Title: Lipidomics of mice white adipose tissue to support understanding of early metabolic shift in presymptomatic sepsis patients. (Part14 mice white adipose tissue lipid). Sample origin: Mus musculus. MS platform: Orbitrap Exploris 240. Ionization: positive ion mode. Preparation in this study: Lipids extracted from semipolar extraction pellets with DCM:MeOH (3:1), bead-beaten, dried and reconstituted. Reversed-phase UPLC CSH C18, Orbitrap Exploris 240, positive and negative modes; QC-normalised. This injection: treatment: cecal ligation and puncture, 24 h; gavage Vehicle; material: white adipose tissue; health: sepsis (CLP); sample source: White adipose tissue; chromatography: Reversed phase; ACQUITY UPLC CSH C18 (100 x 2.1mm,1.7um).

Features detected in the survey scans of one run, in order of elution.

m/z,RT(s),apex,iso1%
412.378,261,1.7e6,33
670.468,261,1.4e6,40
760.525,261,8.0e5,56
395.352,262,5.5e6,30
822.147,262,9.7e5,68
531.366,263,4.3e6,30
582.473,263,2.3e6,37
547.340,263,2.2e6,37
554.442,264,3.8e6,32
381.336,264,2.1e6,-
568.458,264,1.8e6,35
790.212,264,1.4e6,72
486.415,264,1.4e6,27
463.339,264,3.8e6,29
339.289,264,2.8e6,26
441.358,264,2.4e6,29
458.384,264,2.4e6,33
201.112,264,2.3e6,12
479.313,264,1.6e6,29
405.373,265,5.4e6,29
734.512,265,5.3e6,48
445.365,265,1.5e6,32
667.176,265,8.7e5,-
239.237,266,2.8e6,21
407.352,266,1.4e6,30
503.887,266,1.2e6,29
668.177,266,7.0e5,-
706.538,266,2.6e6,42
680.522,266,1.1e6,41
470.457,266,7.6e5,31
520.472,267,4.2e6,36
429.373,267,3.6e6,29
491.407,267,1.8e6,29
451.415,267,1.6e6,-
736.553,267,1.6e6,47
492.441,268,4.4e6,35
371.101,268,3.2e6,30
469.365,268,1.9e6,38
506.457,268,1.9e6,38
776.579,268,1.8e6,51
686.512,268,1.7e6,41
445.120,268,1.4e6,46
662.475,268,1.1e6,43
485.339,268,8.4e5,34
728.522,268,7.1e5,-
598.504,268,2.3e6,41
570.474,268,1.5e6,36
547.397,268,1.2e6,35
542.514,268,7.4e5,30
542.442,269,2.8e6,33
634.481,269,1.6e6,45
299.222,269,1.0e6,22
829.584,269,9.2e5,54
708.552,270,8.8e5,41
822.482,270,3.0e6,50
774.564,270,2.2e6,47
422.399,270,2.2e6,31
363.326,270,1.5e6,31
412.379,270,1.3e6,28
445.329,270,1.0e6,33
461.435,271,6.5e6,34
211.206,271,4.3e6,15
464.410,271,2.9e6,31
519.439,271,1.9e6,42
496.472,271,7.9e5,-
209.190,271,7.0e5,-
225.221,272,2.1e6,16
852.554,272,1.1e6,58
768.517,272,9.6e5,54
440.374,272,7.9e5,26
684.496,272,1.3e6,-
533.419,272,1.3e6,35
820.548,272,1.1e6,54
257.211,272,7.1e5,-
751.619,273,4.4e6,50
555.402,273,4.2e6,35
582.473,273,4.1e6,37
515.410,273,3.8e6,36
295.227,273,2.8e6,18
580.457,273,2.5e6,31
571.376,273,1.4e6,39
587.428,273,1.3e6,44
585.412,273,8.6e5,46
221.190,273,7.9e5,18
477.430,273,3.2e6,42
664.491,273,3.1e6,42
595.137,273,2.6e6,53
790.538,273,2.1e6,61
786.564,273,2.0e6,47
376.313,273,1.8e6,48
407.352,273,1.2e6,26
201.112,273,1.0e6,-
512.467,273,8.1e5,34
517.423,274,4.1e6,38
397.368,275,3.4e6,27
802.538,275,2.2e6,59
417.373,275,1.2e6,35
435.383,275,2.7e6,31
642.449,275,1.9e6,40
452.410,275,1.1e6,31
554.442,276,4.8e6,33
730.538,276,3.3e6,45
658.439,276,1.0e6,40
480.441,276,9.7e5,31
445.367,277,1.4e6,34
381.315,277,1.1e6,-
467.350,277,9.9e5,29
383.352,277,9.8e5,34
207.174,277,8.7e5,20
836.580,277,8.3e5,-
508.473,277,7.8e5,35
552.426,277,6.5e6,33
732.553,277,6.3e6,47
557.381,277,1.9e6,-
722.512,277,1.3e6,55
608.489,277,7.8e5,-
734.512,278,4.1e6,42
431.388,278,3.5e6,33
716.466,278,3.4e6,45
704.465,278,1.7e6,44
573.356,278,1.6e6,30
752.522,278,1.4e6,52
538.410,278,1.0e6,37
636.497,279,2.6e6,35
736.527,279,1.8e6,42
494.457,279,9.9e5,45
466.426,279,9.8e5,33
798.460,279,8.0e5,53
449.399,279,3.7e6,33
660.496,279,3.4e6,42
471.381,279,2.2e6,31
874.543,279,1.9e6,56
1428.008,279,9.2e5,90
512.433,279,7.9e5,32
468.406,279,7.1e5,37
211.206,280,4.5e6,14
702.507,280,3.4e6,46
752.462,280,1.9e6,47
363.326,280,1.6e6,25
496.437,280,8.1e5,33
414.394,281,3.9e6,32
225.221,281,2.9e6,17
419.350,281,2.6e6,28
762.567,281,1.9e6,-
734.566,281,1.7e6,35
435.324,281,1.0e6,36
442.425,281,1.7e6,39
367.357,281,1.6e6,-
470.457,281,1.0e6,29
456.441,281,9.7e5,37
746.533,282,3.3e6,49
299.222,282,1.4e6,-
584.489,282,8.7e5,-
365.342,282,7.5e5,-
449.324,282,7.1e5,-
542.442,283,4.6e6,29
547.397,283,2.0e6,40
570.474,283,1.8e6,36
440.410,283,1.0e6,-
423.384,283,9.3e5,-
447.345,283,8.8e5,-
598.504,283,2.6e6,47
563.371,283,9.1e5,-
445.120,284,3.0e6,46
797.161,285,5.7e6,69
557.381,285,3.6e6,32
690.507,285,2.5e6,38
790.248,285,1.7e6,80
776.580,285,1.1e6,45
268.978,285,9.9e5,-
519.138,285,9.2e5,-
575.428,285,9.1e5,-
355.070,285,3.8e6,29
299.062,285,3.1e6,22
781.187,285,3.0e6,55
777.159,285,2.8e6,-
371.101,285,2.3e6,33
580.458,285,2.2e6,40
803.244,285,2.2e6,-
817.259,285,2.0e6,-
512.467,285,1.9e6,38
608.489,285,1.9e6,40
594.473,285,1.5e6,29
225.043,285,1.2e6,-
429.089,285,1.2e6,-
503.107,285,1.1e6,-
227.451,285,9.4e5,-
297.082,285,9.3e5,-
381.315,286,5.2e6,30
778.156,286,2.9e6,-
573.355,286,2.8e6,34
203.086,286,2.7e6,-
389.112,286,1.9e6,-
285.010,286,1.4e6,-
359.028,286,1.3e6,-
706.538,286,1.1e6,71
223.063,286,1.1e6,-
809.261,287,1.7e6,-
676.491,287,1.1e6,-
763.569,287,1.1e6,-
774.566,287,9.7e5,-
549.413,287,7.2e5,-
778.538,288,5.3e6,57
512.431,289,4.4e6,33
698.500,289,1.9e6,41
744.554,289,1.2e6,-
592.530,289,1.0e6,-
653.442,289,9.0e5,-
564.498,289,7.6e5,-
750.505,289,7.1e5,37
540.426,289,5.6e6,43
517.386,289,4.3e6,37
533.360,289,2.1e6,35
545.381,289,1.8e6,45
796.548,289,1.5e6,50
257.211,289,1.4e6,-
384.384,289,1.4e6,-
255.195,289,1.2e6,-
353.305,289,1.1e6,-
900.560,289,9.7e5,64
656.525,289,7.9e5,-
451.415,289,7.6e5,-
628.493,290,1.7e6,46
633.449,290,1.4e6,54
561.355,290,1.3e6,39
477.355,290,1.2e6,-
571.541,290,8.0e5,-
480.441,290,6.2e6,34
592.434,290,3.7e6,37
498.452,290,3.2e6,31
520.434,290,2.3e6,33
552.197,291,3.5e6,45
582.473,291,1.4e6,-
568.457,292,6.7e6,36
624.520,292,4.3e6,40
828.554,292,3.4e6,53
596.489,292,2.8e6,43
751.620,292,2.7e6,50
608.465,292,2.4e6,30
610.504,292,1.7e6,44
673.501,292,1.4e6,64
376.313,292,1.4e6,55
668.546,292,1.3e6,38
589.387,292,9.7e5,34
724.609,292,9.1e5,45
393.373,292,7.5e5,28
573.413,292,2.7e6,34
325.237,292,1.4e6,23
225.221,293,7.9e5,17
712.527,294,3.2e6,47
812.579,294,1.4e6,54
409.368,294,4.0e6,30
431.350,294,2.7e6,30
447.324,294,9.1e5,33
508.473,295,1.4e6,38
466.425,296,6.8e6,32
494.457,296,3.6e6,34
522.488,296,3.1e6,42
471.381,296,2.7e6,33
454.426,296,1.8e6,31
449.399,296,1.6e6,32
790.211,296,1.4e6,75
487.355,296,9.9e5,31
745.154,296,8.9e5,72
762.539,296,4.7e6,46
744.554,298,1.7e6,54
680.465,298,1.3e6,45
836.199,298,1.1e6,76
645.475,299,1.1e6,85
423.383,300,5.7e6,31
716.522,300,4.9e6,45
545.381,300,2.7e6,32
405.373,300,2.4e6,28
468.442,300,1.9e6,34
482.457,300,1.9e6,36
426.394,300,1.8e6,25
561.355,300,1.7e6,34
496.473,300,1.5e6,31
445.365,300,9.8e5,30
519.139,300,9.0e5,41
838.544,300,7.1e5,43
618.449,301,3.4e6,38
766.538,301,1.5e6,-
878.569,302,4.6e6,61
748.527,302,3.5e6,44
471.381,303,1.6e6,33
644.489,303,1.0e6,32
466.425,304,5.5e6,30
662.512,304,2.7e6,40
522.488,304,1.8e6,41
675.544,304,3.7e6,45
598.504,304,7.6e5,-
456.441,305,3.1e6,29
484.472,305,3.0e6,38
433.365,305,2.3e6,29
690.447,305,1.5e6,37
612.520,305,1.2e6,49
571.397,306,2.0e6,38
608.489,306,1.4e6,40
470.457,306,1.3e6,32
700.525,306,8.1e5,57
566.442,306,6.9e6,39
594.473,306,2.8e6,39
622.504,306,2.1e6,44
587.371,306,1.7e6,37
465.430,306,1.2e6,-
512.467,306,1.2e6,36
556.458,306,1.2e6,36
517.423,306,9.3e5,31
447.345,306,8.6e5,25
425.363,307,1.5e6,29
505.423,307,1.4e6,33
477.430,307,9.7e5,35
442.389,307,7.0e5,-
628.494,308,3.5e6,43
633.449,308,2.6e6,47
573.413,308,1.8e6,48
684.556,308,1.2e6,44
225.221,308,1.2e6,18
648.495,308,9.3e5,39
649.423,308,7.6e5,45
589.388,308,7.1e5,42
624.520,309,4.0e6,45
596.489,309,3.6e6,39
656.525,309,1.8e6,36
325.237,309,1.3e6,24
850.544,309,2.1e6,46
632.525,309,1.5e6,43
833.517,309,7.4e5,44
876.561,309,7.4e5,45
900.560,310,4.6e6,58
604.494,310,2.2e6,48
609.449,310,1.7e6,41
883.534,310,9.3e5,50
660.556,310,8.7e5,46
694.481,311,1.6e6,39
776.520,311,8.8e5,48
383.331,312,3.8e6,27
629.566,312,9.1e5,56
758.509,312,8.6e5,50
575.429,312,7.0e5,32
688.527,313,6.3e6,-
717.557,313,1.3e6,41
740.462,313,1.2e6,41
239.237,313,7.5e5,19
393.373,313,7.4e5,27
285.242,314,7.1e5,21
686.182,315,2.0e6,58
201.112,315,1.8e6,15
463.339,315,1.2e6,30
669.156,315,7.2e5,-
428.410,315,3.7e6,29
492.441,315,2.1e6,30
240.269,315,8.6e5,-
656.464,315,8.1e5,45
479.313,315,8.0e5,25
487.355,316,5.3e6,33
237.185,316,2.1e6,15
702.507,317,1.6e6,43
783.109,317,1.2e6,62
498.416,317,1.2e6,41
552.426,317,7.9e5,31
380.331,318,6.1e6,29
790.212,318,2.7e6,72
701.560,318,2.6e6,43
767.136,318,8.0e5,65
452.410,319,2.4e6,32
792.553,319,1.9e6,56
650.510,319,1.7e6,35
804.227,319,1.3e6,71
526.448,319,7.9e5,42
728.522,319,6.0e6,47
674.512,319,2.9e6,40
876.559,319,1.4e6,54
435.384,319,1.4e6,-
480.441,319,1.1e6,-
926.575,320,2.0e6,50
462.147,320,1.8e6,36
445.120,320,1.1e6,40
229.143,320,9.7e5,-
484.401,321,9.8e5,46
489.355,321,9.7e5,27
826.537,321,1.8e6,50
645.468,321,1.3e6,-
774.541,322,1.1e6,52
724.528,323,5.2e6,47
482.457,324,1.3e6,35
500.467,325,2.1e6,35
609.492,325,9.2e5,-
570.475,325,8.8e5,32
593.158,325,2.6e6,51
698.274,325,2.1e6,61
912.197,325,1.7e6,81
626.536,325,1.7e6,38
664.551,325,1.3e6,53
464.446,325,8.6e5,32
636.520,325,7.2e5,-
684.454,326,1.9e6,52
611.365,326,1.1e6,46
689.531,327,2.8e6,21
